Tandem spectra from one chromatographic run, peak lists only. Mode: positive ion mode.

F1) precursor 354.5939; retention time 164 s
- 343.087 : 100
- 325.076 : 65
- 303.085 : 57
- 334.076 : 39
- 153.016 : 19
- 177.053 : 17
- 268.048 : 10
- 326.074 : 10
- 336.068 : 10
- 342.962 : 10

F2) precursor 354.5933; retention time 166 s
- 343.082 : 100
- 334.078 : 80
- 303.084 : 71
- 325.073 : 58
- 153.018 : 55
- 177.053 : 51
- 177.005 : 31
- 251.025 : 21
- 201.051 : 19
- 137.057 : 18

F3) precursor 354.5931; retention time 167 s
- 303.086 : 100
- 334.081 : 84
- 343.084 : 80
- 153.016 : 53
- 325.075 : 43
- 177.055 : 30
- 326.091 : 21
- 341.038 : 19
- 304.093 : 19
- 143.003 : 18

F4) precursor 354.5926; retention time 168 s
- 343.084 : 100
- 334.079 : 39
- 301.066 : 29
- 153.015 : 21
- 214.053 : 16
- 283.092 : 15
- 286.049 : 15
- 289.054 : 15
- 181.075 : 15
- 303.082 : 15

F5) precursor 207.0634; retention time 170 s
- 207.062 : 100
- 143.995 : 16
- 179.078 : 16
- 191.030 : 11
- 147.043 : 8
- 174.987 : 8
- 121.068 : 7
- 148.053 : 6
- 175.041 : 6
- 153.079 : 6

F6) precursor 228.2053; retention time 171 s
- 183.145 : 100
- 175.036 : 36
- 214.058 : 32
- 169.129 : 27
- 131.052 : 25
- 97.988 : 25
- 204.969 : 21
- 183.182 : 20
- 187.041 : 20
- 201.085 : 19

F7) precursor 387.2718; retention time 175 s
- 205.128 : 100
- 147.043 : 20
- 186.007 : 15
- 385.244 : 13
- 175.039 : 11
- 77.041 : 11
- 373.406 : 11
- 385.187 : 11
- 278.070 : 10
- 346.071 : 10

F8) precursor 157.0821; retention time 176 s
- 157.082 : 100
- 142.984 : 35
- 125.001 : 32
- 133.982 : 28
- 143.984 : 19
- 116.976 : 16
- 146.026 : 15
- 121.095 : 12
- 90.974 : 9
- 126.007 : 8

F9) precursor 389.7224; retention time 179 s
- 389.721 : 100
- 254.161 : 14
- 381.227 : 13
- 375.726 : 13
- 165.089 : 9
- 376.229 : 8
- 159.088 : 8
- 161.094 : 7
- 137.086 : 6
- 237.130 : 6

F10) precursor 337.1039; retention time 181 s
- 337.100 : 100
- 294.919 : 13
- 248.025 : 11
- 250.003 : 11
- 141.061 : 10
- 121.104 : 9
- 327.882 : 9
- 91.055 : 9
- 153.091 : 9
- 310.927 : 9

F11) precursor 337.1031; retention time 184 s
- 337.103 : 100
- 118.982 : 12
- 294.915 : 12
- 295.060 : 12
- 308.904 : 12
- 216.025 : 11
- 239.099 : 11
- 119.091 : 11
- 149.031 : 10
- 173.119 : 10

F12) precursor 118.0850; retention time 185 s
- 118.084 : 100
- 107.953 : 8
- 97.012 : 7

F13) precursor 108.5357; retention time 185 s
- 98.511 : 100
- 92.439 : 12
- 96.011 : 12

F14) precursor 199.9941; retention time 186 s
- 199.994 : 100
- 176.965 : 26
- 176.980 : 22
- 145.097 : 20
- 158.964 : 20
- 194.987 : 20
- 176.011 : 19
- 181.981 : 18
- 158.003 : 15
- 159.973 : 15

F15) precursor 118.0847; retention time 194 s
- 118.086 : 100
- 96.007 : 11
- 89.035 : 9
- 96.994 : 7

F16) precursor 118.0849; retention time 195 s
- 118.084 : 100
- 115.489 : 13
- 96.990 : 12

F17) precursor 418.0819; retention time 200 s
- 347.071 : 100
- 367.069 : 71
- 332.052 : 58
- 418.087 : 41
- 388.081 : 39
- 387.098 : 26
- 355.113 : 22
- 177.057 : 21
- 304.048 : 21
- 365.083 : 20

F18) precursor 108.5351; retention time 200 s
- 98.511 : 100
- 87.004 : 10
- 97.512 : 8
- 106.169 : 6
- 98.284 : 5

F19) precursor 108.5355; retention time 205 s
- 96.009 : 100
- 87.003 : 84
- 99.013 : 59
- 86.008 : 52
- 77.998 : 33
- 82.068 : 33

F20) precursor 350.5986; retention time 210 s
- 315.079 : 100
- 325.105 : 60
- 272.058 : 56
- 234.066 : 32
- 281.065 : 27
- 262.053 : 22
- 161.011 : 21
- 201.051 : 19
- 195.017 : 17
- 222.068 : 17

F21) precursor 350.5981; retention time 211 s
- 315.082 : 100
- 272.061 : 37
- 281.066 : 33
- 325.106 : 24
- 263.056 : 15
- 137.059 : 12
- 221.029 : 12
- 179.024 : 11
- 326.108 : 8
- 324.090 : 8

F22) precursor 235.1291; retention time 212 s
- 235.127 : 100
- 229.986 : 14
- 191.102 : 7
- 137.057 : 6
- 159.114 : 5

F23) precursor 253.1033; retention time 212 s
- 253.102 : 100
- 123.041 : 62
- 179.063 : 54
- 137.057 : 27
- 138.061 : 19
- 248.940 : 13
- 180.069 : 12
- 124.048 : 11
- 120.868 : 10
- 241.023 : 9

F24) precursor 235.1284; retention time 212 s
- 211.951 : 100
- 179.065 : 89
- 212.048 : 86
- 142.075 : 83
- 187.987 : 81
- 191.031 : 81
- 157.018 : 78
- 164.926 : 72
- 184.973 : 72
- 216.932 : 72

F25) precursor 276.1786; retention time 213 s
- 234.949 : 100
- 252.960 : 42
- 216.938 : 16
- 257.975 : 15
- 228.968 : 15
- 199.963 : 14
- 257.938 : 13
- 199.034 : 12
- 229.992 : 12
- 169.934 : 12

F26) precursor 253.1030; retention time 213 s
- 253.104 : 100
- 123.041 : 67
- 137.055 : 50
- 179.068 : 49
- 234.957 : 11
- 206.089 : 10
- 80.021 : 9
- 242.073 : 9
- 165.100 : 8
- 196.075 : 6

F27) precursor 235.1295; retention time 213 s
- 235.128 : 100
- 203.016 : 7
- 223.098 : 7
- 143.075 : 6
- 162.095 : 6
- 171.039 : 5
- 179.058 : 5
- 214.096 : 5
- 229.999 : 5
- 161.008 : 5

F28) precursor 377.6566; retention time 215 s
- 377.657 : 100
- 354.653 : 12
- 362.654 : 5
- 363.153 : 5
- 273.149 : 4
- 245.057 : 3
- 340.652 : 3
- 298.171 : 3
- 357.106 : 3
- 305.118 : 3

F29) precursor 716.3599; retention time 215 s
- 716.362 : 100
- 714.382 : 26
- 454.262 : 10
- 369.174 : 8
- 698.349 : 8
- 197.127 : 7
- 518.261 : 6
- 500.247 : 6
- 169.131 : 6
- 272.121 : 5

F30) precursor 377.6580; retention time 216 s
- 377.658 : 100
- 354.656 : 12
- 354.149 : 6
- 368.659 : 6
- 369.158 : 4
- 333.655 : 3
- 177.059 : 3
- 355.158 : 3
- 259.058 : 2
- 219.148 : 2

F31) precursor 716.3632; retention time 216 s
- 716.359 : 100
- 714.380 : 40
- 369.175 : 17
- 169.133 : 14
- 282.144 : 9
- 698.350 : 9
- 197.125 : 8
- 351.167 : 7
- 254.112 : 6
- 136.074 : 6

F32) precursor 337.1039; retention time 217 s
- 337.100 : 100
- 313.929 : 23
- 223.134 : 18
- 289.983 : 17
- 327.146 : 16
- 319.388 : 14
- 208.044 : 13
- 143.007 : 13
- 127.034 : 12
- 295.918 : 12

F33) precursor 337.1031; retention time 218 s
- 337.100 : 100
- 312.930 : 19
- 273.874 : 13
- 196.076 : 11
- 308.903 : 10
- 335.074 : 8
- 188.932 : 8
- 289.155 : 8
- 314.389 : 8
- 314.919 : 7

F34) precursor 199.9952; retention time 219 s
- 199.994 : 100
- 176.980 : 67
- 189.051 : 22
- 140.957 : 19
- 158.965 : 18
- 177.978 : 17
- 181.072 : 16
- 194.007 : 13
- 157.988 : 13
- 188.967 : 13

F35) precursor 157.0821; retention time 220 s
- 157.083 : 100
- 133.979 : 18
- 142.981 : 15
- 125.002 : 14
- 147.078 : 13
- 106.991 : 10
- 113.003 : 10
- 135.976 : 9
- 138.138 : 9
- 116.066 : 9

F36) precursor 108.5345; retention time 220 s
- 87.004 : 100
- 86.005 : 16
- 97.036 : 8

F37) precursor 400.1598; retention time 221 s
- 134.058 : 100
- 296.110 : 50
- 152.071 : 13
- 106.065 : 8
- 127.038 : 8
- 289.099 : 7
- 383.104 : 7
- 297.112 : 7
- 334.888 : 6
- 266.834 : 6

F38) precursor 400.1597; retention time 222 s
- 134.058 : 100
- 400.156 : 54
- 296.110 : 20
- 354.110 : 9
- 136.066 : 8
- 116.053 : 8
- 151.040 : 7
- 137.057 : 7
- 210.087 : 7
- 219.187 : 7

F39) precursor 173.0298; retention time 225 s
- 150.013 : 100
- 101.094 : 21
- 132.008 : 14
- 131.975 : 14
- 161.991 : 12
- 84.958 : 10
- 122.001 : 10
- 122.016 : 9
- 140.031 : 9
- 146.058 : 8

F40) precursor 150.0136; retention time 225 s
- 150.012 : 100
- 131.984 : 12
- 132.001 : 9
- 126.997 : 8
- 105.001 : 5

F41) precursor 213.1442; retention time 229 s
- 213.144 : 100
- 162.007 : 17
- 84.959 : 14
- 143.996 : 13
- 125.986 : 13
- 200.088 : 10
- 203.023 : 9
- 172.967 : 9
- 133.977 : 7
- 179.145 : 7

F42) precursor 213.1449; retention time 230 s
- 213.144 : 100
- 162.007 : 19
- 125.985 : 16
- 84.959 : 13
- 143.996 : 11
- 172.970 : 7
- 209.075 : 7
- 171.075 : 6
- 101.060 : 6
- 170.038 : 6

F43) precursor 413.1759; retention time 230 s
- 413.173 : 100
- 267.116 : 17
- 370.100 : 17
- 316.081 : 17
- 145.041 : 16
- 310.916 : 16
- 364.131 : 15
- 388.878 : 15
- 245.141 : 15
- 370.874 : 15

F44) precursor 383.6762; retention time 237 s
- 383.674 : 100
- 130.064 : 11
- 375.176 : 9
- 368.681 : 7
- 374.681 : 6
- 369.674 : 6
- 370.181 : 5
- 308.921 : 5
- 263.106 : 4
- 243.097 : 4

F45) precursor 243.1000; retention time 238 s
- 243.098 : 100
- 131.045 : 23
- 189.056 : 18
- 201.054 : 16
- 212.091 : 15
- 176.049 : 11
- 147.046 : 11
- 210.040 : 11
- 133.021 : 9
- 139.986 : 9

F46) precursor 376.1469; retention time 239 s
- 376.146 : 100
- 130.064 : 19
- 362.146 : 4
- 170.061 : 3
- 312.116 : 3
- 355.905 : 3
- 348.310 : 3
- 349.088 : 2
- 324.118 : 2
- 346.416 : 2

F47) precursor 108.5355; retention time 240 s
- 98.511 : 100
- 85.999 : 12
- 99.947 : 10
- 86.999 : 5

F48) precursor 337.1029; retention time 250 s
- 337.104 : 100
- 307.004 : 18
- 312.926 : 12
- 276.906 : 11
- 93.072 : 10
- 331.942 : 10
- 81.034 : 10
- 299.087 : 7
- 80.947 : 7
- 256.053 : 7

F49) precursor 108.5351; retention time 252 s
- 86.008 : 100
- 95.995 : 60
- 87.001 : 53
- 105.026 : 52
- 85.995 : 47

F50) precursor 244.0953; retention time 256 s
- 244.097 : 100
- 215.074 : 45
- 226.184 : 25
- 203.023 : 18
- 189.050 : 15
- 161.047 : 15
- 175.044 : 13
- 221.033 : 12
- 169.058 : 10
- 180.175 : 10

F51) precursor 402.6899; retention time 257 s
- 402.688 : 100
- 338.161 : 5
- 341.188 : 4
- 292.233 : 4
- 323.090 : 4
- 295.896 : 4
- 388.693 : 4
- 358.665 : 3
- 371.143 : 3
- 381.219 : 3

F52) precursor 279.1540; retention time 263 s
- 279.153 : 100
- 165.086 : 39
- 277.175 : 21
- 232.000 : 17
- 241.142 : 15
- 123.045 : 13
- 268.902 : 13
- 217.153 : 12
- 253.944 : 12
- 189.010 : 11

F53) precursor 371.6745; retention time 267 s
- 371.675 : 100
- 349.664 : 15
- 362.669 : 5
- 328.153 : 3
- 177.061 : 3
- 285.138 : 3
- 340.657 : 3
- 354.883 : 3
- 363.167 : 3
- 335.664 : 2

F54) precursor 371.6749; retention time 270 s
- 343.078 : 100
- 371.672 : 31
- 358.105 : 13
- 357.098 : 12
- 327.056 : 9
- 177.050 : 8
- 165.054 : 7
- 341.159 : 7
- 343.014 : 7
- 345.052 : 6

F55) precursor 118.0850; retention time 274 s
- 118.086 : 100
- 115.502 : 16
- 106.489 : 8
- 115.006 : 6

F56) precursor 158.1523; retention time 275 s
- 158.152 : 100
- 125.000 : 24
- 133.977 : 20
- 106.990 : 12
- 102.095 : 12
- 134.087 : 10
- 133.953 : 9
- 134.979 : 9
- 142.985 : 8
- 143.128 : 6

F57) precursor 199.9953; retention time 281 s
- 199.995 : 100
- 176.014 : 76
- 176.977 : 45
- 194.989 : 23
- 175.978 : 20
- 125.003 : 14
- 177.956 : 12
- 158.969 : 10
- 193.984 : 9
- 194.039 : 9

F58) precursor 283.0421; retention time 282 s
- 283.044 : 100
- 205.069 : 63
- 238.022 : 42
- 240.036 : 19
- 204.064 : 18
- 200.946 : 16
- 186.070 : 10
- 128.004 : 10
- 185.070 : 10
- 90.968 : 9

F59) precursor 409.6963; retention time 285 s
- 409.696 : 100
- 130.064 : 7
- 395.707 : 2
- 360.179 : 2
- 387.693 : 1
- 330.163 : 1
- 170.059 : 1
- 337.168 : 1
- 310.151 : 1
- 388.891 : 1

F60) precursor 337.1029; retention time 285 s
- 337.101 : 100
- 312.930 : 16
- 281.115 : 14
- 321.374 : 14
- 197.123 : 11
- 235.021 : 11
- 306.904 : 11
- 286.092 : 10
- 139.071 : 9
- 214.923 : 9

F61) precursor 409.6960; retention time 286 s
- 409.696 : 100
- 130.062 : 9
- 388.890 : 6
- 328.934 : 4
- 338.660 : 4
- 373.829 : 4
- 406.890 : 4
- 389.887 : 4
- 356.919 : 3
- 251.059 : 3

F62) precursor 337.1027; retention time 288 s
- 282.092 : 100
- 294.099 : 30
- 283.102 : 26
- 215.086 : 21
- 294.918 : 20
- 285.098 : 17
- 268.090 : 17
- 294.062 : 17
- 312.934 : 16
- 196.071 : 15

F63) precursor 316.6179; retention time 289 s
- 282.093 : 100
- 294.100 : 28
- 149.057 : 27
- 315.086 : 21
- 283.096 : 18
- 305.114 : 15
- 268.092 : 13
- 273.099 : 12
- 251.104 : 10
- 277.146 : 9

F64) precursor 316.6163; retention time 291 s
- 282.093 : 100
- 294.102 : 17
- 291.095 : 14
- 273.094 : 14
- 283.097 : 10
- 205.067 : 5
- 251.087 : 5
- 296.106 : 4
- 183.030 : 4
- 115.053 : 4

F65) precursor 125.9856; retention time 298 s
- 84.958 : 100
- 120.982 : 10
- 121.000 : 10

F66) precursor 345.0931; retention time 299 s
- 345.093 : 100
- 312.060 : 25
- 343.122 : 24
- 330.074 : 13
- 296.843 : 13
- 137.092 : 11
- 115.080 : 11
- 169.010 : 11
- 294.099 : 10
- 184.032 : 10

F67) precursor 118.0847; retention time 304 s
- 118.085 : 100
- 106.019 : 7

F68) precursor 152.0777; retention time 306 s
- 152.076 : 100
- 129.059 : 58
- 150.072 : 41
- 135.102 : 26
- 138.067 : 26
- 145.042 : 18
- 90.027 : 17
- 142.981 : 16
- 92.023 : 14
- 105.032 : 14

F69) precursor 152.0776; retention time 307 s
- 143.075 : 100
- 129.060 : 92
- 152.081 : 83
- 128.016 : 73
- 138.069 : 62
- 146.030 : 54
- 99.037 : 51
- 145.080 : 49
- 126.045 : 48
- 141.040 : 43

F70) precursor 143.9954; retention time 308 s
- 122.017 : 100
- 138.068 : 98
- 133.059 : 72
- 111.050 : 69
- 129.064 : 59
- 143.996 : 59
- 84.958 : 51
- 120.021 : 40
- 97.995 : 38
- 122.040 : 38

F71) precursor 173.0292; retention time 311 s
- 150.014 : 100
- 108.925 : 16
- 153.137 : 15
- 154.957 : 14
- 152.949 : 10
- 157.024 : 10
- 143.991 : 9
- 168.025 : 9
- 173.026 : 9
- 84.957 : 7

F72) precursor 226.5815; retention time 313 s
- 224.080 : 100
- 215.072 : 86
- 169.062 : 24
- 184.969 : 23
- 221.033 : 18
- 203.026 : 13
- 224.045 : 13
- 174.983 : 13
- 193.086 : 12
- 225.015 : 12

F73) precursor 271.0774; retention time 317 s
- 233.041 : 100
- 106.085 : 44
- 231.022 : 33
- 207.952 : 29
- 248.067 : 29
- 174.008 : 29
- 260.068 : 26
- 238.066 : 25
- 148.109 : 24
- 188.052 : 22

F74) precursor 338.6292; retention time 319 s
- 234.092 : 100
- 98.975 : 92
- 337.104 : 92
- 243.092 : 85
- 158.010 : 56
- 216.111 : 48
- 313.076 : 34
- 176.021 : 31
- 183.080 : 25
- 273.106 : 24

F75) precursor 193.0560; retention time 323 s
- 170.041 : 100
- 179.046 : 38
- 132.036 : 23
- 155.084 : 20
- 157.028 : 17
- 147.042 : 17
- 157.057 : 17
- 187.060 : 17
- 142.048 : 15
- 161.039 : 15

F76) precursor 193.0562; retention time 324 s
- 170.040 : 100
- 179.047 : 85
- 193.055 : 24
- 184.086 : 16
- 118.155 : 13
- 143.018 : 13
- 135.039 : 12
- 180.022 : 11
- 128.922 : 10
- 140.054 : 10

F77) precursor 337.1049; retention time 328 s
- 294.914 : 100
- 175.036 : 79
- 261.133 : 77
- 295.910 : 54
- 258.113 : 49
- 269.919 : 49
- 96.042 : 46
- 273.112 : 46
- 299.899 : 46
- 314.064 : 46

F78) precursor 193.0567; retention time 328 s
- 161.033 : 100
- 170.037 : 76
- 193.054 : 62
- 179.045 : 58
- 160.012 : 21
- 162.041 : 20
- 184.049 : 17
- 133.043 : 17
- 153.019 : 16
- 126.047 : 14

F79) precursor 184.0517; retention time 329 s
- 161.035 : 100
- 170.039 : 62
- 141.961 : 24
- 159.968 : 20
- 179.047 : 14
- 156.138 : 12
- 140.110 : 10
- 174.973 : 10
- 143.993 : 9
- 172.047 : 9

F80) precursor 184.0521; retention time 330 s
- 170.041 : 100
- 77.977 : 38
- 161.036 : 36
- 182.050 : 36
- 163.023 : 24
- 152.035 : 24
- 179.043 : 22
- 163.960 : 20
- 180.013 : 20
- 147.040 : 20

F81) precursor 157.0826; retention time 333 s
- 157.084 : 100
- 142.983 : 43
- 90.977 : 27
- 133.978 : 27
- 139.975 : 13
- 143.985 : 13
- 106.983 : 13
- 84.957 : 12
- 134.972 : 12
- 151.982 : 11

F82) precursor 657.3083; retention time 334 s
- 657.308 : 100
- 413.179 : 14
- 453.209 : 6
- 414.184 : 5
- 454.208 : 4
- 227.087 : 4
- 187.093 : 3
- 267.120 : 2
- 607.695 : 2
- 245.142 : 2

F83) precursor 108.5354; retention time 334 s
- 98.511 : 100
- 96.010 : 21
- 87.002 : 17
- 98.475 : 11
- 105.520 : 5
- 98.764 : 3

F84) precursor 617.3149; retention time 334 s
- 617.313 : 100
- 187.095 : 37
- 245.135 : 19
- 227.128 : 12
- 169.083 : 9
- 129.054 : 8
- 373.185 : 7
- 147.064 : 6
- 111.055 : 5
- 510.805 : 5

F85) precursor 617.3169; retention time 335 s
- 617.318 : 100
- 187.096 : 21
- 111.043 : 20
- 227.125 : 18
- 169.085 : 15
- 373.182 : 15
- 129.054 : 12
- 245.133 : 11
- 559.281 : 9
- 413.214 : 8

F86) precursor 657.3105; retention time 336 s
- 657.307 : 100
- 413.175 : 12
- 227.091 : 5
- 267.118 : 4
- 245.140 : 4
- 414.178 : 4
- 187.100 : 3
- 453.207 : 3
- 454.211 : 2
- 191.068 : 1

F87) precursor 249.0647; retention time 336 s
- 247.062 : 100
- 226.054 : 73
- 197.023 : 64
- 205.085 : 61
- 229.116 : 61
- 238.025 : 51
- 151.004 : 49
- 228.038 : 49
- 178.085 : 47
- 231.008 : 47

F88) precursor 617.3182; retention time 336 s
- 617.316 : 100
- 187.094 : 48
- 245.138 : 47
- 169.084 : 23
- 227.129 : 21
- 129.056 : 19
- 373.184 : 12
- 559.271 : 8
- 431.221 : 8
- 560.278 : 7

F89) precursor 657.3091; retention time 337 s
- 657.310 : 100
- 413.180 : 18
- 453.208 : 4
- 414.187 : 3
- 508.765 : 2
- 169.084 : 2
- 246.140 : 2
- 129.056 : 2
- 245.134 : 2
- 267.121 : 2

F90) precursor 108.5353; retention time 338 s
- 87.004 : 100
- 96.009 : 41
- 98.015 : 11
- 95.012 : 6
- 99.011 : 5
- 90.949 : 3

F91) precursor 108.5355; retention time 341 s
- 98.510 : 100
- 87.005 : 13
- 96.154 : 12
- 88.951 : 10
- 89.505 : 9
- 95.011 : 9
- 106.517 : 8
- 95.524 : 5

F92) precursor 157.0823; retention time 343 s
- 157.082 : 100
- 125.000 : 18
- 116.973 : 17
- 151.979 : 12
- 134.101 : 11
- 151.015 : 10
- 134.031 : 10
- 124.971 : 9
- 108.958 : 8
- 106.991 : 7

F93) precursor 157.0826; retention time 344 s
- 157.084 : 100
- 133.980 : 23
- 115.967 : 10
- 142.983 : 8
- 97.007 : 8
- 74.933 : 7
- 106.991 : 7
- 151.979 : 7
- 76.927 : 5
- 78.994 : 3

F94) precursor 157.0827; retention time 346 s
- 157.083 : 100
- 142.986 : 11
- 130.010 : 7
- 133.980 : 7
- 115.946 : 6
- 121.065 : 6
- 154.042 : 6
- 132.986 : 6
- 154.911 : 5

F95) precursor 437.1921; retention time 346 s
- 437.192 : 100
- 407.138 : 12
- 365.107 : 11
- 338.337 : 9
- 400.391 : 8
- 381.123 : 8
- 393.137 : 8
- 402.975 : 8
- 334.087 : 8
- 308.993 : 8

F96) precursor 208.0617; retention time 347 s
- 185.044 : 100
- 208.062 : 56
- 184.963 : 35
- 162.005 : 30
- 194.047 : 27
- 84.962 : 23
- 172.971 : 19
- 105.032 : 15
- 186.050 : 15
- 121.062 : 13

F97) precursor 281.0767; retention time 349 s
- 281.075 : 100
- 270.919 : 9
- 246.144 : 9
- 125.097 : 8
- 191.001 : 8
- 83.084 : 8
- 241.934 : 8
- 269.032 : 8
- 196.095 : 7
- 192.076 : 6

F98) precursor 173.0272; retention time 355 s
- 150.013 : 100
- 132.000 : 35
- 142.984 : 23
- 123.016 : 15
- 108.985 : 12
- 128.980 : 12
- 131.926 : 11
- 154.042 : 11
- 125.960 : 9
- 116.000 : 8

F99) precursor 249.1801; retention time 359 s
- 249.179 : 100
- 153.131 : 11
- 234.995 : 11
- 98.968 : 9
- 131.086 : 9
- 118.994 : 8
- 136.931 : 8
- 203.925 : 7
- 230.119 : 6
- 171.015 : 4

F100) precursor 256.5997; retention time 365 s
- 205.050 : 100
- 234.946 : 60
- 254.106 : 59
- 189.052 : 47
- 229.047 : 39
- 232.924 : 35
- 245.091 : 33
- 249.007 : 23
- 236.091 : 22
- 238.949 : 22

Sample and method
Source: Citrus sinensis
Instrument: maXis 4G
Preparation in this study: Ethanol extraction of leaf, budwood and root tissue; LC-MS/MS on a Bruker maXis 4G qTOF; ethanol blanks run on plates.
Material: Roots
Setting: orchard grove
Genotype: rootstock Swingle
Disease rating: 3
Extract: ethanol
Strain: Valencia scion
Project: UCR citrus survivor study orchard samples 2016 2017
